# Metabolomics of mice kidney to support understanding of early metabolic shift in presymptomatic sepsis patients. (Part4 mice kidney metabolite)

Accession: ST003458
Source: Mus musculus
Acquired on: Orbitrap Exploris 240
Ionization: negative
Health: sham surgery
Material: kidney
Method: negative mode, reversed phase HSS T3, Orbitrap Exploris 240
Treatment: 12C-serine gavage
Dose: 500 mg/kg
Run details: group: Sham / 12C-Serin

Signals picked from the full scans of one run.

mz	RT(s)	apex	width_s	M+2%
110.958	91	1.4e5	3	-
180.879	91	1.4e5	2	-
208.856	91	9.4e4	3	-
183.848	92	2.8e5	3	-
197.808	92	2.7e5	4	-
195.811	92	2.4e5	4	-
271.105	92	1.9e5	4	-
185.845	92	1.8e5	3	-
219.845	92	1.4e5	4	-
199.805	92	1.3e5	4	-
255.822	92	1.2e5	6	-
163.847	92	1.1e5	4	-
257.819	92	1.1e5	4	-
221.842	92	9.6e4	6	-
228.846	92	9.4e4	4	-
229.874	92	9.2e4	6	-
218.817	92	7.4e4	3	-
220.814	92	6.9e4	5	-
230.843	92	5.1e4	4	-
127.870	93	3.9e5	4	-
289.923	93	3.8e5	2	-
207.837	93	3.3e5	4	-
205.840	93	3.1e5	4	-
129.936	93	2.1e5	3	-
137.899	93	2.0e5	3	-
197.902	93	1.9e5	3	-
161.850	93	1.2e5	4	-
209.834	93	1.0e5	4	-
238.875	93	1.0e5	4	-
302.055	93	9.8e4	3	-
101.941	93	9.5e4	5	-
144.923	93	8.9e4	3	-
347.911	93	8.7e4	4	-
173.926	93	8.5e4	3	-
219.863	93	7.9e4	4	-
187.873	93	7.3e4	5	-
123.902	93	6.9e4	4	-
248.904	93	6.8e4	3	-
119.908	93	6.5e4	2	-
129.867	93	6.2e4	5	-
199.899	93	6.0e4	3	-
85.947	93	6.0e4	3	-
267.908	93	6.0e4	7	-
153.912	93	5.8e4	3	-
189.870	93	5.0e4	6	-
189.088	93	3.6e5	3	-
116.929	93	2.5e5	10	-
257.126	93	2.3e5	2	-
132.012	93	2.1e5	2	-
303.131	93	1.9e5	3	-
216.099	93	1.8e5	3	-
243.027	93	1.7e5	2	-
153.982	93	1.7e5	3	-
287.136	93	1.4e5	2	-
170.941	93	1.3e5	51	-
272.027	93	1.0e5	3	-
185.057	93	8.9e4	3	-
337.039	93	8.4e4	3	-
277.936	93	8.3e4	3	-
157.931	93	8.3e4	3	-
233.078	93	7.8e4	2	-
143.935	93	7.0e4	4	-
274.985	93	6.1e4	3	-
258.075	93	5.8e4	3	-
229.987	93	5.0e4	3	-
196.941	93	4.9e4	8	-
129.019	94	2.6e5	3	-
191.020	94	2.2e5	4	-
287.002	94	2.2e5	3	-
162.982	94	1.8e5	21	-
111.009	94	1.7e5	3	-
142.999	94	1.5e5	3	-
208.986	94	1.3e5	3	-
229.048	94	1.3e5	3	-
355.009	94	1.2e5	3	-
377.049	94	7.7e4	2	-
85.030	94	7.1e4	3	-
413.033	94	6.5e4	3	-
210.983	94	5.4e4	2	-
191.050	94	4.7e4	2	-
315.885	95	3.2e5	3	-
317.882	95	1.9e5	3	-
254.015	95	1.9e5	3	-
279.908	95	1.0e5	4	-
289.937	95	7.4e4	3	-
136.910	95	5.3e4	6	-
331.948	96	2.5e5	3	-
71.014	96	2.0e5	3	-
232.939	96	9.7e4	3	-
319.947	96	7.4e4	3	-
320.955	96	7.2e4	3	-
119.035	97	1.3e5	3	-
222.910	97	1.2e5	4	-
227.937	97	1.2e5	3	-
159.011	97	9.0e4	3	-
390.870	97	6.8e4	4	-
261.042	97	5.3e4	3	-
289.018	97	4.8e4	3	-
221.902	98	3.6e5	5	-
125.018	98	2.7e5	3	-
257.879	98	2.3e5	4	-
228.081	98	1.6e5	3	-
177.913	98	1.3e5	4	-
259.876	98	1.3e5	5	-
215.937	98	1.2e5	4	-
223.901	98	1.1e5	14	-
387.114	98	5.1e4	4	-
169.008	98	4.8e4	3	-
275.088	98	3.2e5	3	-
207.051	98	2.2e5	4	-
245.126	98	1.7e5	3	-
339.838	98	1.0e5	8	33
331.916	98	6.1e4	4	-
185.845	99	6.7e4	5	-
195.811	100	1.8e5	11	-
257.819	100	1.6e5	11	-
255.822	100	1.6e5	11	-
199.805	100	9.3e4	12	-
259.816	100	4.9e4	11	-
219.845	100	2.1e5	12	-
287.926	100	9.9e4	4	-
289.923	100	5.7e4	4	-
173.093	100	4.7e4	4	-
231.871	101	5.1e4	12	-
196.028	101	5.0e4	4	-
116.929	102	2.4e5	5	-
221.842	102	1.5e5	11	-
100.934	103	3.5e5	3	-
197.808	103	2.1e5	10	-
163.847	103	1.9e5	10	-
161.850	103	1.8e5	10	-
209.834	103	1.6e5	10	-
301.152	103	1.5e5	4	-
187.874	103	1.2e5	10	-
129.867	103	1.1e5	10	-
144.923	103	1.0e5	7	-
238.875	103	8.6e4	10	-
173.926	103	8.4e4	11	-
189.870	103	8.2e4	10	-
165.844	103	6.2e4	10	-
123.878	103	6.2e4	8	-
85.947	103	6.2e4	9	-
119.908	103	5.8e4	4	-
230.843	103	4.7e4	11	-
146.046	103	8.9e4	4	-
270.911	103	8.7e4	4	-
465.787	103	6.8e4	11	-
272.908	103	6.5e4	4	-
280.939	104	5.0e4	3	-
116.929	105	2.1e5	4	-
101.024	105	1.3e5	6	-
307.856	105	7.7e4	12	-
227.937	105	6.1e4	7	-
265.890	105	5.8e4	9	-
303.913	105	5.4e4	10	-
275.918	105	5.4e4	9	-
283.856	105	5.4e4	9	-
145.014	106	1.7e5	6	-
269.879	106	1.3e5	7	-
279.908	106	9.0e4	7	-
271.876	106	7.3e4	7	-
265.851	106	4.8e4	11	-
229.874	106	1.5e5	12	-
201.136	106	9.4e4	3	-
289.937	106	9.1e4	6	-
197.902	107	3.1e5	11	-
219.863	107	1.2e5	10	-
163.941	107	1.2e5	27	-
101.941	107	1.1e5	25	-
199.899	107	1.0e5	11	-
179.936	107	9.5e4	27	-
153.913	107	8.2e4	11	-
213.873	107	7.9e4	10	-
228.846	107	7.8e4	10	-
293.885	107	7.5e4	9	-
143.884	107	6.3e4	10	-
248.904	107	5.9e4	12	-
91.912	107	4.9e4	25	-
227.894	108	4.2e5	11	-
230.115	108	1.4e5	4	-
511.793	108	7.4e4	11	-
133.907	108	6.6e4	11	-
257.914	108	5.7e4	12	-
261.109	108	1.7e5	4	-
102.934	108	6.3e4	17	-
358.209	108	5.5e4	3	-
227.115	109	1.9e5	3	-
274.859	109	7.3e4	24	-
342.088	109	6.9e4	3	-
419.933	110	3.8e5	4	5
322.045	110	2.9e5	3	-
223.109	110	2.0e5	3	-
240.937	110	1.5e5	5	-
299.136	110	1.2e5	3	-
373.927	110	1.1e5	4	-
198.994	110	9.7e4	2	-
242.934	110	9.7e4	5	-
432.084	110	8.9e4	2	-
361.010	110	8.6e4	3	-
318.953	110	8.2e4	4	-
251.115	110	7.4e4	2	-
276.913	110	6.9e4	5	-
374.987	110	6.3e4	4	-
278.910	110	6.1e4	5	-
267.099	110	5.5e4	3	-
350.981	110	5.3e4	3	-
87.925	110	5.3e4	5	-
299.919	110	5.3e4	13	-
315.005	110	5.1e4	3	-
270.010	110	3.6e5	3	5
251.973	110	3.2e5	3	-
403.141	110	3.0e5	3	-
400.055	110	2.8e5	3	-
446.061	110	2.5e5	3	-
449.147	110	2.5e5	3	-
250.965	110	2.0e5	4	-
330.072	110	1.6e5	3	-
241.945	110	1.4e5	3	-
349.119	110	1.2e5	3	-
303.005	110	9.4e4	3	-
243.942	110	9.2e4	3	-
143.935	110	9.2e4	19	-
286.062	110	9.0e4	3	-
103.920	110	8.1e4	4	-
324.036	110	7.9e4	3	-
242.015	110	7.8e4	3	-
253.971	110	7.4e4	3	-
307.000	110	7.3e4	3	-
205.968	110	7.0e4	3	-
319.961	110	6.6e4	3	-
653.939	110	6.6e4	3	-
491.006	110	6.5e4	3	-
278.049	110	6.4e4	3	-
252.962	110	6.2e4	4	-
258.999	110	6.1e4	3	-
232.041	110	5.9e4	3	-
329.990	110	5.5e4	3	-
89.941	110	5.4e4	3	-
345.045	110	5.3e4	3	-
349.058	110	5.3e4	3	-
273.972	110	4.8e4	3	-
208.972	110	4.8e4	3	-
407.932	110	4.7e4	3	-
268.015	110	4.7e4	3	-
328.982	111	1.5e5	5	-
276.139	111	7.4e4	3	-
582.866	111	7.4e4	5	-
349.868	111	7.4e4	11	-
213.918	111	4.8e4	5	-
348.859	113	1.6e5	28	-
304.869	113	1.8e5	25	-
549.168	113	9.3e4	3	-
456.023	113	9.0e4	4	-
455.015	113	6.1e4	3	-
248.904	113	5.4e4	13	-
187.109	114	6.5e4	3	-
323.029	114	4.7e4	3	-
329.966	115	1.5e5	3	-
348.026	115	1.2e5	3	-
173.093	115	6.3e4	3	-
272.173	115	1.4e5	3	-
272.958	116	1.6e5	4	-
128.035	116	1.5e5	4	-
304.984	116	1.4e5	3	-
258.978	116	1.3e5	4	-
339.838	116	8.7e4	11	-
463.923	116	8.6e4	3	-
284.927	116	8.5e4	3	-
172.868	116	7.5e4	21	-
322.900	116	6.2e4	3	-
238.858	116	6.1e4	5	-
295.963	116	6.0e4	3	-
172.830	116	5.6e4	14	-
271.141	116	5.4e4	3	-
178.018	117	3.5e5	4	-
164.836	117	1.7e5	5	-
126.881	117	1.4e5	10	-
170.871	117	1.2e5	21	-
183.848	117	1.2e5	4	-
305.992	117	1.2e5	3	-
170.833	117	1.1e5	14	-
285.120	117	1.1e5	4	-
187.861	117	9.3e4	5	-
128.878	117	9.1e4	14	-
136.910	117	8.9e4	21	-
256.955	117	8.9e4	8	-
134.988	117	7.6e4	27	-
180.973	117	7.4e4	27	-
185.845	117	7.3e4	8	-
168.836	117	6.6e4	14	-
320.903	117	6.2e4	3	-
189.858	117	6.1e4	4	-
262.929	117	5.6e4	3	-
286.923	117	5.6e4	3	-
240.855	117	5.3e4	5	-
252.900	117	5.0e4	3	-
333.121	117	1.2e5	4	-
244.167	118	5.7e4	3	-
327.966	119	2.2e5	4	-
129.936	119	1.9e5	4	-
261.109	119	1.7e5	3	-
123.902	119	1.1e5	25	-
199.805	119	1.1e5	10	-
337.995	119	1.0e5	4	-
199.899	119	9.8e4	13	-
173.926	119	8.5e4	7	-
148.879	119	7.6e4	10	-
353.913	119	7.0e4	4	-
119.908	119	6.7e4	4	-
321.931	119	5.2e4	4	-
340.943	119	5.1e4	4	-
100.934	120	3.2e5	4	-
161.850	120	2.4e5	7	-
116.929	120	2.3e5	10	-
197.808	120	2.2e5	10	-
189.870	120	9.9e4	9	-
238.875	120	9.9e4	12	-
223.902	120	8.4e4	13	-
355.910	120	8.3e4	4	-
293.885	120	7.5e4	12	-
265.890	120	6.6e4	7	-
210.879	120	5.2e4	7	-
141.913	120	4.8e4	25	-
132.868	121	4.1e5	5	-
134.865	121	3.4e5	4	-
219.845	121	2.7e5	11	-
155.874	121	2.0e5	5	-
229.874	121	1.7e5	13	-
136.863	121	1.4e5	4	-
157.872	121	1.3e5	5	-
180.900	121	1.0e5	14	-
336.859	121	8.5e4	27	-
187.861	121	7.5e4	4	-
257.914	121	5.4e4	14	-
221.842	122	1.9e5	11	-
257.819	122	1.4e5	12	-
239.903	122	9.8e4	14	-
231.871	122	6.5e4	12	-
197.902	123	3.1e5	12	-
163.847	123	2.4e5	7	-
209.834	123	1.9e5	7	-
195.811	123	1.6e5	11	-
187.874	123	1.4e5	7	-
255.822	123	1.4e5	12	-
219.863	123	1.3e5	9	-
129.867	123	1.2e5	11	-
153.913	123	8.3e4	12	-
123.878	123	8.1e4	9	-
213.873	123	7.7e4	7	-
228.846	123	7.7e4	9	-
165.844	123	7.6e4	7	-
143.884	123	7.4e4	8	-
283.856	123	6.3e4	7	-
265.851	123	6.0e4	10	-
259.816	123	5.7e4	12	-
230.843	123	5.2e4	7	-
201.957	124	1.5e5	2	-
90.028	124	8.1e4	2	-
213.889	125	3.7e5	13	-
169.899	125	9.1e4	12	-
133.014	126	7.1e4	6	-
392.885	126	7.0e4	7	-
240.984	126	6.4e4	4	-
228.937	126	5.6e4	4	-
423.924	126	5.0e4	4	-
229.952	126	3.7e5	4	10
268.978	126	3.3e5	5	8
187.978	126	2.9e5	6	-
188.949	126	2.8e5	6	-
183.947	126	2.7e5	4	-
116.929	126	2.5e5	9	-
225.957	126	2.5e5	4	-
199.978	126	2.4e5	4	-
227.973	126	2.2e5	4	-
241.974	126	2.1e5	4	-
144.959	126	2.0e5	5	-
221.012	126	1.9e5	4	-
203.014	126	1.9e5	5	-
229.972	126	1.9e5	6	-
87.009	126	1.8e5	5	-
185.963	126	1.7e5	4	-
71.014	126	1.5e5	4	-
233.947	126	1.5e5	11	-
201.038	126	1.5e5	4	-
332.900	126	1.3e5	6	-
242.979	126	1.2e5	4	-
99.926	126	1.1e5	5	-
376.926	126	1.0e5	4	-
115.021	126	9.1e4	6	-
375.918	126	7.6e4	5	-
432.917	126	6.1e4	4	-
263.008	126	5.8e4	3	-
174.963	126	5.4e4	4	-
201.071	126	5.1e4	4	-
156.952	126	4.9e4	4	-
236.971	126	4.9e4	4	-
322.871	126	4.7e4	6	-
420.916	127	1.4e5	6	-
464.943	127	9.9e4	5	-
377.898	127	9.1e4	6	-
